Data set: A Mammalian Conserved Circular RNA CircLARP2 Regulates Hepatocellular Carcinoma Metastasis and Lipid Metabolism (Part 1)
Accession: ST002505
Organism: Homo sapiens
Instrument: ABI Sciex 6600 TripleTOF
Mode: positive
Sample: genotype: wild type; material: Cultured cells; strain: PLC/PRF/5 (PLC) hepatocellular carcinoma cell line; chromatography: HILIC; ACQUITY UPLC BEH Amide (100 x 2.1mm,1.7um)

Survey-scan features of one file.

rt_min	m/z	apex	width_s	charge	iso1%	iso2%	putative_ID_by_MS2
7.09	130.049	2.5e4	6	1	7	-
7.12	245.112	2.9e5	5	1	9	1
7.19	320.033	2.4e4	7	1	10	9
7.21	231.097	5.5e4	7	1	10	-
7.27	298.051	8.8e4	10	1	10	9
7.27	564.049	2.8e4	5	1	18	-
7.28	664.115	1.3e6	4	1	21	3
7.28	542.067	3.3e5	4	1	16	3
7.28	524.056	2.0e5	4	1	15	3
7.28	428.034	4.9e4	5	1	14	3
7.29	332.562	2.2e5	6	2	23	-
7.29	123.054	1.2e5	6	1	7	-
7.30	262.102	3.5e4	6	1	11	-
7.32	630.067	3.3e4	8	-	-	-
7.34	608.087	6.1e5	4	1	15	3
7.34	138.054	5.1e5	5	1	7	-	C7H8NO2+
7.34	335.073	2.9e5	4	1	9	2	C9H20O11P+
7.34	168.065	2.1e5	5	1	9	1	C8H10NO3+
7.34	405.007	9.7e4	5	1	10	2
7.34	371.143	4.3e4	5	1	20	-
7.34	809.008	3.4e4	4	1	19	9
7.35	204.085	6.9e5	5	1	8	1	C8H14NO5+
7.35	186.075	5.6e5	5	1	7	1	C8H12NO4+
7.35	126.054	6.3e4	5	1	7	-
7.35	96.044	4.4e4	5	1	6	-
7.36	407.165	4.4e5	6	1	17	3	C16H27N2O10+
7.36	144.065	2.0e5	5	1	6	1
7.37	426.990	4.6e4	7	1	12	4
7.37	112.999	2.8e4	16	-	-	-
7.42	489.114	8.6e4	4	1	15	-
7.42	490.224	5.1e4	5	1	20	6
7.47	156.076	1.6e5	9	1	7	1
7.47	110.070	9.2e4	10	-	-	-
7.50	615.152	3.4e4	4	1	29	9
7.50	346.040	3.2e4	4	1	10	-
7.51	324.059	9.4e4	4	1	13	-
7.51	729.396	3.0e4	4	3	108	-
7.51	112.050	2.9e4	4	-	-	-
7.53	348.070	9.7e5	15	1	10	1
7.55	307.058	6.0e4	4	1	13	-	C10H15N2O7S+
7.55	180.088	4.8e4	8	1	9	-
7.55	136.060	2.7e4	16	1	7	-
7.55	289.048	2.6e4	4	1	13	5
7.56	405.009	3.7e5	5	1	8	2
7.56	584.086	5.1e4	5	1	16	5	Uridine diphosphate glucose, C15H24N2O17P2 [M+NH4]+
7.56	422.035	4.4e4	6	-	-	-
7.56	426.989	3.3e4	7	1	13	4
7.56	809.007	2.7e4	4	1	21	7
7.56	204.086	2.5e4	13	-	-	-	C8H14NO5+
7.56	186.077	2.5e4	5	1	10	-
7.57	247.093	3.9e4	6	1	13	-	C10H11N6O2+
7.57	194.032	2.4e4	4	-	-	-
7.58	212.043	8.1e5	6	1	4	1
7.58	423.078	1.3e5	4	1	12	-	C8H21N6O10P2+
7.58	114.065	3.8e4	6	1	5	-
7.59	132.076	6.5e4	6	1	6	-
7.59	277.139	3.9e4	7	-	-	-
7.62	305.097	2.4e4	5	1	12	-
7.66	234.087	9.8e4	5	1	13	1	C11H12N3O3+
7.66	123.054	3.2e4	6	1	8	-
7.72	444.030	2.8e4	4	1	12	-
7.72	302.063	2.6e4	10	1	10	-
7.73	284.052	1.5e5	9	1	8	2
7.73	324.045	4.6e4	9	-	-	-
7.80	203.149	5.5e4	25	1	8	-
7.81	428.035	1.1e5	12	1	11	3
7.81	259.092	3.1e4	4	-	-	-
7.82	427.094	6.2e4	4	-	-	-
7.82	198.026	5.9e4	5	1	4	-
7.84	277.102	2.9e5	4	1	8	2
7.84	148.059	2.5e4	4	1	7	-
7.86	245.077	1.1e5	3	1	9	-
7.86	263.087	5.0e4	4	-	-	-
7.88	484.114	2.1e5	4	1	16	9
7.88	292.981	1.5e5	5	1	5	2
7.88	334.125	1.3e5	4	-	-	-
7.88	310.008	7.5e4	5	1	6	2
7.88	176.994	6.1e4	5	1	6	-
7.88	314.962	2.8e4	5	1	7	-
7.94	405.007	1.2e5	11	1	9	3
7.94	422.034	3.3e4	11	1	12	-
7.95	247.092	2.6e4	8	1	13	-	C10H11N6O2+
8.02	223.074	2.8e4	30	1	12	-	Cystathionine, C7H14N2O4S [M+H]+
8.02	352.116	2.7e4	10	-	-	-	C12H22N3O7S+
8.03	170.057	1.3e5	11	-	-	-
8.03	72.080	3.6e4	11	1	5	-
8.04	389.131	5.4e4	7	1	13	-
8.04	507.999	3.0e4	7	1	13	4
8.05	246.181	1.2e5	8	1	11	1	C11H24N3O3+
8.05	322.076	8.4e4	4	1	12	-	C11H16NO10+
8.05	180.087	2.4e4	4	1	10	-
8.08	175.118	6.7e4	14	1	7	-
8.08	375.223	3.1e4	4	1	18	-	C16H31N4O6+
8.08	404.024	2.6e4	8	-	-	-
8.09	427.093	5.1e4	8	1	13	11
8.10	337.900	4.1e4	4	-	-	-
8.10	357.249	3.1e4	8	1	20	-
8.13	242.642	4.5e5	5	2	24	-
8.13	392.127	3.0e4	4	1	16	-
8.14	484.274	1.5e5	5	1	21	5
8.14	484.974	4.1e4	5	1	11	-
8.17	369.248	1.5e5	8	1	25	4
8.18	262.050	3.6e4	7	1	14	-
8.25	86.096	4.2e4	20	-	-	-	C5H12N+
8.27	98.983	2.7e4	27	-	-	-
8.28	184.072	7.3e6	21	1	5	1	C5H15NO4P+
8.28	367.138	3.2e6	14	1	10	-	C10H29N2O8P2+
8.28	104.106	6.4e4	14	1	5	-
8.29	124.999	8.4e4	21	1	2	-
8.29	206.054	6.0e4	26	-	-	-
8.30	550.203	8.9e4	10	1	22	-
8.31	389.117	3.4e4	8	-	-	-
8.31	183.507	3.2e4	23	-	-	-
8.34	287.172	3.0e4	15	-	-	-
8.42	389.117	2.6e4	4	-	-	-
8.48	427.102	2.9e4	27	-	-	-
8.50	369.144	2.7e4	1	1	12	-
8.67	1071.959	2.4e4	7	-	-	-
8.68	952.523	6.9e4	5	-	-	-
8.68	779.609	6.9e4	5	-	-	-
8.68	779.519	6.5e4	5	-	-	-
8.68	857.471	6.2e4	6	-	-	-
8.68	857.267	5.8e4	6	2	56	-
8.68	1071.588	5.6e4	5	-	-	-
8.68	952.409	5.4e4	5	3	105	-
8.68	1071.332	5.3e4	5	1	9	-
8.68	1071.461	5.2e4	7	1	5	-
8.68	857.569	4.9e4	6	-	-	-
8.68	779.428	4.5e4	6	-	-	-
8.68	779.796	4.2e4	5	-	-	-
8.68	714.644	4.2e4	6	-	-	-
8.68	952.859	3.9e4	6	-	-	-
8.68	952.308	3.7e4	5	3	155	-
8.68	779.882	3.5e4	4	-	-	-
8.68	779.333	3.1e4	5	-	-	-
8.68	1071.842	3.0e4	6	-	-	-
8.68	859.566	2.6e4	5	-	-	-
8.68	954.857	2.4e4	5	1	5	5
8.68	659.905	2.4e4	5	-	-	-
8.69	857.372	7.2e4	5	-	-	-
8.69	714.728	4.9e4	5	-	-	-
8.69	1071.453	4.9e4	7	1	5	-
8.69	779.421	4.4e4	6	-	-	-
8.69	779.703	4.3e4	6	-	-	-
8.69	952.848	4.2e4	5	-	-	-
8.69	1071.214	3.3e4	5	2	135	-
8.69	857.178	3.0e4	4	2	136	-
8.69	954.964	3.0e4	5	-	-	-
8.69	952.293	2.9e4	7	3	196	-
8.69	859.666	2.8e4	4	-	-	-
8.69	659.827	2.3e4	5	-	-	-
8.70	714.812	3.8e4	5	-	-	-
8.70	714.557	3.7e4	7	3	70	-
8.70	857.163	2.9e4	6	2	142	-
8.77	262.049	6.6e4	47	1	13	-
9.05	399.143	8.6e4	57	-	-	-
9.07	156.076	3.6e4	65	-	-	-
9.16	358.183	4.5e4	76	-	-	-
9.29	175.118	6.6e4	60	1	9	-
